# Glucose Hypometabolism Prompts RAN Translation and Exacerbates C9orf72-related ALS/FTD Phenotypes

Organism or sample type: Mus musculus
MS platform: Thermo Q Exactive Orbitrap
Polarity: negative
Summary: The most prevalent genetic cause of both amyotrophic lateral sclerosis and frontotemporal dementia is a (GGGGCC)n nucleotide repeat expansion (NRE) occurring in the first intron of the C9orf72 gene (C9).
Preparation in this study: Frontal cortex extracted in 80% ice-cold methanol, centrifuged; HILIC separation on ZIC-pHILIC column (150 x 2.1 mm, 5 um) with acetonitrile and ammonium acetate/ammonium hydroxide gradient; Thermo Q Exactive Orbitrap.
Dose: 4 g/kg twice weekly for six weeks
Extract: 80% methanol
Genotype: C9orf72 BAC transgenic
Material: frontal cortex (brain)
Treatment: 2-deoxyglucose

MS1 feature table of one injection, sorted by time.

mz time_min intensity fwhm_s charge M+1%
489.076 14.20 6.5e4 13 - -
127.003 14.20 6.3e4 5 - -
325.519 14.20 5.0e4 13 - -
652.046 14.20 3.7e4 13 - -
165.040 14.20 3.3e4 84 - -
273.883 14.20 3.1e4 75 - -
198.004 14.20 2.4e4 18 - -
225.007 14.23 2.5e5 15 1 7
195.906 14.23 4.6e4 98 - -
400.066 14.23 2.5e4 15 - -
303.097 14.25 5.7e4 14 - -
443.097 14.25 3.0e4 17 - -
313.004 14.27 8.1e4 35 - -
390.981 14.27 5.1e4 50 - -
555.026 14.27 3.5e4 18 - -
475.087 14.27 3.0e4 9 - -
159.102 14.27 2.8e4 143 - -
312.007 14.27 2.5e4 31 - -
325.065 14.29 2.2e5 13 1 11
461.027 14.29 1.9e5 15 1 19
443.016 14.29 1.7e5 15 1 17
241.980 14.29 1.2e5 14 - -
423.042 14.29 4.9e4 13 - -
75.773 14.29 4.2e4 15 - -
125.900 14.29 4.1e4 6 - -
180.030 14.29 2.7e4 242 - -
511.105 14.29 2.5e4 12 - -
403.008 14.31 4.0e4 13 - -
629.156 14.31 3.1e4 8 - -
495.110 14.31 3.0e4 14 - -
340.923 14.31 3.0e4 55 - -
381.061 14.31 2.9e4 14 - -
347.047 14.31 2.8e4 10 - -
175.998 14.35 9.1e4 10 - -
125.900 14.35 5.4e4 17 - -
329.028 14.38 4.4e4 13 - -
194.906 14.40 2.5e5 100 - -
159.114 14.40 7.6e4 18 - -
374.986 14.40 5.2e4 13 - -
109.029 14.42 3.7e4 308 - -
198.954 14.42 3.3e4 119 - -
243.062 14.42 3.1e4 9 - -
235.953 14.42 2.7e4 29 - -
593.158 14.44 3.5e4 9 - -
252.924 14.46 3.0e5 14 - -
330.901 14.46 1.3e5 12 - -
127.004 14.46 7.1e4 17 - -
348.912 14.46 5.8e4 16 - -
350.860 14.46 3.5e4 47 - -
271.057 14.48 2.6e5 10 1 11
229.046 14.48 2.2e5 10 1 6
234.914 14.48 1.3e5 14 - -
312.891 14.48 9.5e4 14 - -
260.077 14.48 4.7e4 10 - -
242.997 14.48 2.7e4 17 - -
253.924 14.48 2.6e4 17 - -
387.045 14.48 2.4e4 8 - -
263.952 14.51 2.9e4 10 - -
262.953 14.53 3.2e5 10 - -
340.931 14.53 1.1e5 10 - -
113.036 14.53 5.3e4 322 - -
444.904 14.53 4.6e4 10 - -
366.927 14.55 1.6e5 11 1 16
287.953 14.55 9.3e4 12 - -
471.065 14.55 8.3e4 11 - -
351.057 14.55 6.5e4 13 - -
209.976 14.55 6.3e4 14 - -
254.991 14.55 5.3e4 12 - -
132.995 14.55 4.6e4 13 - -
365.930 14.55 4.3e4 11 - -
289.949 14.55 3.9e4 12 - -
268.024 14.55 3.6e4 18 - -
139.040 14.55 2.8e4 79 - -
457.050 14.55 2.7e4 7 - -
138.987 14.55 2.6e4 60 - -
210.972 14.57 2.7e5 12 - -
322.929 14.57 8.5e4 12 - -
170.991 14.57 5.1e4 11 - -
306.005 14.57 4.8e4 12 - -
270.938 14.57 4.2e4 16 - -
323.080 14.57 3.8e4 13 - -
400.907 14.57 2.7e4 7 - -
387.035 14.59 1.4e5 11 - -
241.002 14.59 1.3e5 13 - -
244.952 14.59 1.1e5 12 - -
463.999 14.59 5.0e4 21 - -
186.965 14.59 3.0e4 13 - -
386.986 14.59 2.9e4 27 - -
96.956 14.59 2.7e4 12 - -
345.024 14.59 2.4e4 11 - -
226.942 14.59 2.4e4 13 - -
99.045 14.61 3.2e4 116 - -
604.069 14.64 2.0e5 14 1 22
178.963 14.64 5.0e4 13 - -
272.992 14.64 2.6e4 9 - -
264.942 14.66 3.0e5 8 - -
158.009 14.66 7.1e4 22 - -
272.914 14.66 5.8e4 11 - -
176.933 14.66 5.5e4 13 - -
125.900 14.66 5.0e4 21 - -
182.997 14.66 3.8e4 13 - -
196.932 14.66 3.8e4 8 - -
176.926 14.66 3.6e4 8 - -
210.992 14.66 3.1e4 16 - -
452.876 14.66 2.9e4 9 - -
98.956 14.68 3.3e5 13 - -
330.892 14.68 2.9e5 12 1 14
196.923 14.68 1.8e5 7 - -
216.909 14.68 1.4e5 9 - -
336.016 14.68 1.4e5 13 - -
253.914 14.68 1.3e5 12 - -
254.911 14.68 1.2e5 13 - -
288.987 14.68 7.4e4 11 - -
175.937 14.68 6.0e4 11 - -
218.944 14.68 5.6e4 11 - -
254.904 14.68 5.4e4 9 - -
97.959 14.68 4.7e4 13 - -
200.945 14.68 4.4e4 16 - -
195.927 14.68 3.2e4 7 - -
286.971 14.68 3.2e4 11 - -
238.901 14.68 2.7e4 12 - -
312.881 14.68 2.5e4 11 - -
299.863 14.68 2.5e4 11 - -
272.922 14.70 2.8e5 13 - -
271.925 14.70 2.8e5 13 1 23
426.879 14.70 1.4e5 13 1 18
187.025 14.70 1.0e5 12 - -
404.043 14.70 5.2e4 16 - -
408.869 14.70 4.6e4 12 - -
374.899 14.70 2.4e4 5 - -
96.957 14.72 4.8e4 9 - -
216.919 14.72 4.5e4 16 - -
344.029 14.72 2.9e4 5 - -
272.883 14.75 1.2e5 97 - -
276.931 14.75 4.1e4 146 - -
354.061 14.77 5.9e4 11 - -
122.025 14.79 2.1e5 12 - -
139.007 14.79 6.1e4 25 - -
275.017 14.79 4.5e4 20 - -
246.062 14.81 9.9e4 11 - -
202.943 14.81 6.3e4 24 - -
229.954 14.81 6.1e4 19 - -
119.030 14.83 3.4e4 17 - -
138.964 14.83 3.3e4 12 - -
330.901 14.86 1.6e5 19 1 14
119.037 14.86 4.9e4 8 - -
189.040 14.86 4.0e4 24 - -
128.039 14.86 2.9e4 30 - -
231.949 14.86 2.7e4 100 - -
408.880 14.86 2.7e4 16 - -
252.924 14.88 3.5e5 20 - -
293.045 14.88 1.7e5 11 1 10
234.913 14.88 1.5e5 20 - -
138.975 14.88 4.6e4 12 - -
204.938 14.88 2.8e4 25 - -
254.920 14.88 2.6e4 30 - -
312.891 14.90 1.4e5 19 1 15
390.913 14.90 7.3e4 13 - -
348.912 14.90 5.8e4 19 - -
336.898 14.92 7.2e4 30 - -
139.970 14.92 5.8e4 12 - -
253.924 14.92 4.2e4 17 - -
363.035 14.95 4.3e4 13 - -
328.044 14.95 3.4e4 13 - -
407.902 14.95 3.1e4 28 - -
308.072 14.95 3.1e4 24 - -
122.025 14.97 2.0e5 11 - -
484.879 14.97 4.0e4 19 - -
119.039 14.97 3.3e4 24 - -
125.900 14.99 4.0e4 5 - -
310.902 15.01 4.4e4 19 - -
319.063 15.03 2.2e5 12 1 10
235.953 15.03 7.5e4 14 - -
200.986 15.03 6.9e4 12 - -
232.924 15.03 6.9e4 24 - -
404.131 15.03 5.8e4 14 - -
154.947 15.03 5.1e4 24 - -
258.921 15.03 3.9e4 137 - -
171.077 15.03 3.4e4 318 - -
219.051 15.03 2.8e4 17 - -
208.934 15.06 1.3e5 16 - -
210.931 15.06 5.8e4 16 - -
525.019 15.06 4.2e4 16 - -
241.086 15.06 4.1e4 16 - -
304.061 15.06 2.5e4 14 - -
358.054 15.08 5.0e4 10 - -
125.900 15.08 4.3e4 10 - -
265.057 15.08 2.7e4 14 - -
227.101 15.10 9.3e4 16 - -
173.000 15.12 2.7e4 10 - -
191.010 15.16 3.3e5 13 - -
130.022 15.16 1.5e5 14 - -
191.007 15.16 1.3e5 18 - -
119.030 15.16 3.4e4 25 - -
340.923 15.16 3.1e4 155 - -
116.043 15.16 2.6e4 5 - -
119.069 15.16 2.4e4 69 - -
154.087 15.19 5.2e4 320 - -
173.001 15.19 4.9e4 16 - -
185.118 15.19 3.4e4 34 - -
